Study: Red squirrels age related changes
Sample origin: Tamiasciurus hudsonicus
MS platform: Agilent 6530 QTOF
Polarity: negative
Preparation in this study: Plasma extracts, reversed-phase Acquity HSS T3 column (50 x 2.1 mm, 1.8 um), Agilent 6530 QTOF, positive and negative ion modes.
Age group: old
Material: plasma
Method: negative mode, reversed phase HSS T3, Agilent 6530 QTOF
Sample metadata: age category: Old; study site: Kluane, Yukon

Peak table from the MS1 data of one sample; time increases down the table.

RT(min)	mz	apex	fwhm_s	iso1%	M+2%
21.60	407.254	1.7e3	5	-	-
21.60	423.156	1.6e3	5	-	-
21.60	412.114	1.6e3	6	-	-
21.60	375.233	1.5e3	6	-	-
21.61	337.237	6.6e3	4	26	-
21.61	339.244	2.3e3	3	27	-
21.61	417.282	2.2e3	6	26	-
21.61	422.136	2.0e3	3	-	-
21.63	523.327	3.8e3	5	38	-
21.64	544.271	2.1e3	4	48	-
21.65	515.313	9.3e3	4	33	36
21.65	502.271	8.8e3	4	29	39
21.65	378.263	1.5e3	15	-	-
21.66	762.525	2.3e3	3	-	-
21.66	465.275	2.2e3	8	34	-
21.66	452.280	1.6e3	5	-	-
21.66	363.216	9.4e3	6	22	-
21.66	353.186	3.7e3	12	-	-
21.66	455.246	2.1e3	8	36	-
21.66	420.095	2.1e3	14	-	-
21.66	414.126	1.9e3	6	-	-
21.66	424.155	1.7e3	7	-	-
21.66	484.303	1.6e3	4	-	-
21.66	425.185	1.5e3	8	-	-
21.67	475.291	2.8e3	4	46	-
21.67	608.354	1.8e3	6	38	-
21.67	405.248	1.6e3	3	-	-
21.68	349.237	3.6e3	3	28	-
21.69	271.227	9.0e3	4	-	-
21.69	361.201	5.5e3	4	-	-
21.70	329.189	8.8e3	4	17	-
21.70	351.174	2.0e3	3	-	-
21.71	375.238	7.2e3	4	-	-
21.71	437.291	5.5e3	4	28	-
21.71	317.212	4.3e3	4	33	-
21.71	298.156	2.4e3	18	-	-
21.71	552.287	2.2e3	4	40	53
21.71	394.148	1.8e3	4	-	-
21.71	715.512	2.5e3	3	55	-
21.71	395.161	2.4e3	4	33	-
21.71	257.212	1.5e3	9	-	-
21.72	717.531	7.0e3	3	46	14
21.72	269.211	3.0e3	10	-	-
21.72	277.147	2.5e3	4	-	-
21.72	323.222	2.2e3	3	-	-
21.72	600.241	2.1e3	3	-	-
21.73	481.282	5.8e3	3	37	28
21.73	582.340	2.0e3	4	-	-
21.73	359.223	1.8e3	6	-	-
21.74	621.474	3.7e3	3	35	-
21.74	447.310	2.7e3	4	32	-
21.74	267.156	1.8e3	3	-	-
21.75	401.232	2.7e3	4	34	-
21.75	223.169	2.2e3	3	-	-
21.75	328.098	1.5e3	3	-	-
21.76	474.264	2.3e3	4	-	-
21.76	319.227	3.7e3	7	27	-
21.76	477.259	3.0e3	2	-	-
21.76	369.232	2.2e3	14	-	-
21.77	327.254	1.7e3	7	-	-
21.77	381.257	1.6e3	16	-	-
21.78	528.286	2.8e3	8	-	-
21.81	391.287	5.3e3	8	-	-
21.81	271.228	3.8e3	4	-	-
21.81	505.316	3.4e3	4	29	-
21.81	397.174	3.0e3	3	-	-
21.81	334.225	2.5e3	3	-	-
21.81	422.110	1.9e3	3	-	-
21.81	366.236	2.4e3	5	-	-
21.81	431.315	1.9e3	5	34	-
21.82	355.203	4.2e3	7	18	32
21.82	446.234	2.2e3	4	-	-
21.82	380.167	2.0e3	6	-	-
21.82	301.202	1.7e3	2	-	-
21.82	934.544	1.5e3	5	-	-
21.82	479.327	1.5e3	9	-	-
21.83	902.503	1.7e3	17	71	-
21.84	267.157	6.7e3	3	17	-
21.84	586.315	5.1e3	4	42	15
21.84	299.096	5.0e3	3	-	-
21.84	318.070	4.9e3	3	-	-
21.84	337.238	4.5e3	4	-	-
21.84	482.274	2.8e3	3	-	-
21.84	245.175	2.5e3	3	-	-
21.84	550.316	2.2e3	4	-	-
21.84	320.068	2.1e3	3	-	-
21.84	483.290	2.0e3	3	-	-
21.84	768.458	1.7e3	7	-	-
21.84	421.327	1.7e3	2	-	-
21.84	319.080	1.5e3	3	-	-
21.85	328.099	4.2e3	4	-	-
21.85	766.449	2.6e3	7	59	-
21.85	335.148	2.2e3	3	-	-
21.85	300.100	1.9e3	2	-	-
21.85	734.421	1.6e3	7	47	-
21.86	556.324	3.5e3	3	48	17
21.86	489.347	1.9e3	5	-	-
21.86	407.256	1.5e3	4	-	-
21.86	928.520	1.5e3	14	82	98
21.86	429.194	7.7e3	3	27	21
